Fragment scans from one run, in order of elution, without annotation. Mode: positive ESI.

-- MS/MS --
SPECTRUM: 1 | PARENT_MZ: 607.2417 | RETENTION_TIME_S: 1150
m/z:137.103 | intensity:32
m/z:227.138 | intensity:32
m/z:261.130 | intensity:32
m/z:317.267 | intensity:37
m/z:547.244 | intensity:100
m/z:548.221 | intensity:52
m/z:563.370 | intensity:34
m/z:580.259 | intensity:32
m/z:591.359 | intensity:35

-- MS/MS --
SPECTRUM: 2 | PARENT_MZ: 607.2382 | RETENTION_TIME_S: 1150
m/z:242.103 | intensity:65
m/z:283.203 | intensity:65
m/z:396.167 | intensity:100
m/z:527.341 | intensity:71
m/z:547.253 | intensity:76
m/z:563.391 | intensity:85
m/z:580.362 | intensity:92

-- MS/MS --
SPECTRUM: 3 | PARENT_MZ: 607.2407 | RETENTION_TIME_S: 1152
m/z:257.260 | intensity:62
m/z:307.149 | intensity:40
m/z:371.174 | intensity:39
m/z:503.371 | intensity:41
m/z:563.381 | intensity:100
m/z:563.448 | intensity:42
m/z:573.364 | intensity:50
m/z:579.220 | intensity:79
m/z:589.370 | intensity:46

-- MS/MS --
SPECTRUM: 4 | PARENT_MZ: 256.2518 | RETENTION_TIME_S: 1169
m/z:67.054 | intensity:18
m/z:71.084 | intensity:12
m/z:72.078 | intensity:11
m/z:74.063 | intensity:17
m/z:88.077 | intensity:100
m/z:95.109 | intensity:12
m/z:102.092 | intensity:34
m/z:116.104 | intensity:19
m/z:130.118 | intensity:21
m/z:168.094 | intensity:11

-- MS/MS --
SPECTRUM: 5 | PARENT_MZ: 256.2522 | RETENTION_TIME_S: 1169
m/z:69.067 | intensity:17
m/z:71.087 | intensity:12
m/z:74.060 | intensity:35
m/z:81.068 | intensity:12
m/z:83.047 | intensity:16
m/z:88.076 | intensity:100
m/z:102.092 | intensity:40
m/z:109.110 | intensity:12
m/z:144.139 | intensity:16
m/z:177.167 | intensity:12

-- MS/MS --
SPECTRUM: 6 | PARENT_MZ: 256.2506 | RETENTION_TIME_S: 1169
m/z:69.069 | intensity:13
m/z:71.048 | intensity:14
m/z:71.085 | intensity:19
m/z:74.060 | intensity:47
m/z:81.066 | intensity:18
m/z:83.088 | intensity:32
m/z:88.075 | intensity:100
m/z:100.077 | intensity:20
m/z:102.093 | intensity:79
m/z:116.104 | intensity:48

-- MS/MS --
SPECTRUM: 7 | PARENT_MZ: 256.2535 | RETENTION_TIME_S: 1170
m/z:57.074 | intensity:11
m/z:71.090 | intensity:11
m/z:72.085 | intensity:11
m/z:74.059 | intensity:30
m/z:83.085 | intensity:23
m/z:88.075 | intensity:100
m/z:88.103 | intensity:11
m/z:95.098 | intensity:14
m/z:102.091 | intensity:52
m/z:116.105 | intensity:16

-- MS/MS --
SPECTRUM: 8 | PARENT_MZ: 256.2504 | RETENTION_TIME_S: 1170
m/z:57.070 | intensity:15
m/z:69.069 | intensity:13
m/z:71.085 | intensity:24
m/z:74.059 | intensity:19
m/z:83.085 | intensity:22
m/z:88.074 | intensity:100
m/z:93.069 | intensity:18
m/z:95.087 | intensity:13
m/z:102.092 | intensity:58
m/z:116.109 | intensity:22

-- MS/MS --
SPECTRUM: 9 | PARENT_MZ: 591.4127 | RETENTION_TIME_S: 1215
m/z:281.178 | intensity:4
m/z:411.357 | intensity:100
m/z:412.365 | intensity:44
m/z:429.373 | intensity:12

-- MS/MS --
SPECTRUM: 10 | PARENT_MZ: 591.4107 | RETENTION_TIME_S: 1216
m/z:85.028 | intensity:3
m/z:229.225 | intensity:3
m/z:411.361 | intensity:100
m/z:412.367 | intensity:53
m/z:413.381 | intensity:3
m/z:429.371 | intensity:10
m/z:430.412 | intensity:4
m/z:522.473 | intensity:3

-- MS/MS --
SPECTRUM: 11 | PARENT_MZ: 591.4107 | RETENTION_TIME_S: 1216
m/z:411.364 | intensity:100
m/z:412.364 | intensity:28
m/z:413.371 | intensity:5
m/z:429.368 | intensity:10
m/z:430.388 | intensity:2

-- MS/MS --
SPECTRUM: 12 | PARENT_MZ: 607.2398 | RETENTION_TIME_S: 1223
m/z:121.136 | intensity:46
m/z:163.074 | intensity:42
m/z:251.160 | intensity:100
m/z:547.224 | intensity:71
m/z:547.269 | intensity:97

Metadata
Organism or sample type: Eremophila pungens
Mass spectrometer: micrOTOF-Q II
Study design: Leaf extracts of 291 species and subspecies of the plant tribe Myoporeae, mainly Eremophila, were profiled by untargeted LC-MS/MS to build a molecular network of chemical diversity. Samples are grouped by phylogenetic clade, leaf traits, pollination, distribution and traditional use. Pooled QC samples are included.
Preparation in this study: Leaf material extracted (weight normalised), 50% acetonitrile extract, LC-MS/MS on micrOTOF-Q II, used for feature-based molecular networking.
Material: leaf extract
Setting: eremean
Phylogenetic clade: h12
Title: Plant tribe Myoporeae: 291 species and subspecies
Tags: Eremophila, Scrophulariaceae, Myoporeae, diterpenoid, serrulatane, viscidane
